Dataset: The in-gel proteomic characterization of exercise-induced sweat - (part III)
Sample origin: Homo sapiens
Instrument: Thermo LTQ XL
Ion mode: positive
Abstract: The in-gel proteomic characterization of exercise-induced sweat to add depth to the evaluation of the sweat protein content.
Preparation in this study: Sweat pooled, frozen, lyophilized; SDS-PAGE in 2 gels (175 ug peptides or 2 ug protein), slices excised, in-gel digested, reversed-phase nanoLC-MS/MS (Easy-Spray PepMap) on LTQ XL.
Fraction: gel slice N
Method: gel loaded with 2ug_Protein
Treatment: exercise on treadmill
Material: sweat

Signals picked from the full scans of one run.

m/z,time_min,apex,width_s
1081.832,11.51,3.5e4,98
584.878,11.51,3.3e4,295
1210.856,11.51,3.2e4,99
1215.812,11.51,2.7e4,91
1119.830,11.51,2.5e4,99
1594.803,11.51,2.3e4,91
967.839,11.51,2.1e4,68
831.865,11.51,2.0e4,99
680.860,11.64,1.5e5,317
1329.805,11.64,1.1e5,106
806.924,11.64,7.6e4,295
946.841,11.64,7.5e4,272
925.872,11.64,5.4e4,302
579.923,11.64,5.0e4,295
1059.851,11.64,4.7e4,106
1099.843,11.64,4.6e4,136
801.968,11.64,4.4e4,295
920.916,11.64,3.9e4,302
945.857,11.64,3.9e4,114
1104.798,11.64,3.3e4,129
818.815,11.64,3.2e4,98
1599.757,11.64,2.2e4,98
1076.879,11.64,2.1e4,136
1116.791,11.64,2.0e4,105
816.834,11.76,8.4e4,158
950.812,11.76,6.1e4,114
692.854,11.76,5.5e4,287
1086.788,11.76,5.5e4,106
1083.815,11.76,3.0e4,98
1078.861,11.76,2.5e4,84
674.845,11.76,2.3e4,317
968.824,11.89,8.2e4,182
662.855,11.89,5.3e4,218
1088.772,11.89,3.6e4,83
1224.745,11.89,2.3e4,38
714.835,11.89,2.1e4,105
930.828,12.01,3.4e4,211
732.846,12.01,3.0e4,90
810.818,12.01,2.9e4,112
990.806,12.01,2.7e4,75
1100.781,12.01,2.5e4,67
598.867,12.14,6.7e4,145
946.793,12.14,4.0e4,112
462.892,12.14,3.4e4,165
828.828,12.26,4.4e4,120
954.789,12.26,2.9e4,112
724.830,12.26,2.1e4,105
684.837,12.39,4.4e4,145
814.792,12.39,2.1e4,108
716.834,12.51,2.0e4,148
734.842,12.76,4.1e4,128
660.875,12.76,3.9e4,390
852.809,12.76,2.5e4,101
560.870,13.31,5.1e4,187
826.802,13.36,2.0e4,129
430.912,13.42,5.1e4,152
696.846,13.42,3.3e4,165
566.887,13.62,2.1e4,166
832.821,13.69,2.0e4,152
424.895,13.77,4.9e4,180
572.862,14.06,2.2e4,142
545.338,15.03,2.2e4,85
523.356,15.16,7.7e4,85
748.326,15.16,2.5e4,82
501.374,15.26,1.5e5,81
688.397,15.51,2.3e5,104
732.361,15.51,4.5e4,88
726.344,15.51,2.3e4,90
710.379,15.63,1.1e5,95
616.350,15.76,3.5e4,104
725.392,16.00,1.0e5,95
594.368,16.00,8.9e4,117
747.374,16.00,4.4e4,101
774.425,16.00,4.1e4,111
641.796,16.00,4.0e4,103
572.386,16.13,5.0e5,118
772.334,16.13,2.6e4,30
840.418,16.13,2.2e4,96
767.406,16.25,9.5e4,124
365.234,16.25,8.0e4,117
751.442,16.37,4.7e5,117
490.297,16.37,7.5e4,103
753.422,16.37,4.9e4,117
595.371,16.37,2.1e4,96
729.460,16.50,7.6e5,116
773.424,16.50,1.1e5,117
459.302,16.50,3.6e4,103
606.241,16.50,2.9e4,145
605.270,16.50,2.3e4,116
783.379,16.62,2.5e4,110
395.198,16.62,2.4e4,110
614.458,16.62,2.0e4,36
626.248,16.74,4.8e4,116
651.284,16.74,2.7e4,72
390.197,16.86,4.6e4,116
560.302,16.98,9.3e5,130
598.248,16.98,5.3e4,123
562.308,16.98,4.9e4,116
620.230,16.98,4.8e4,109
530.328,16.98,4.5e4,194
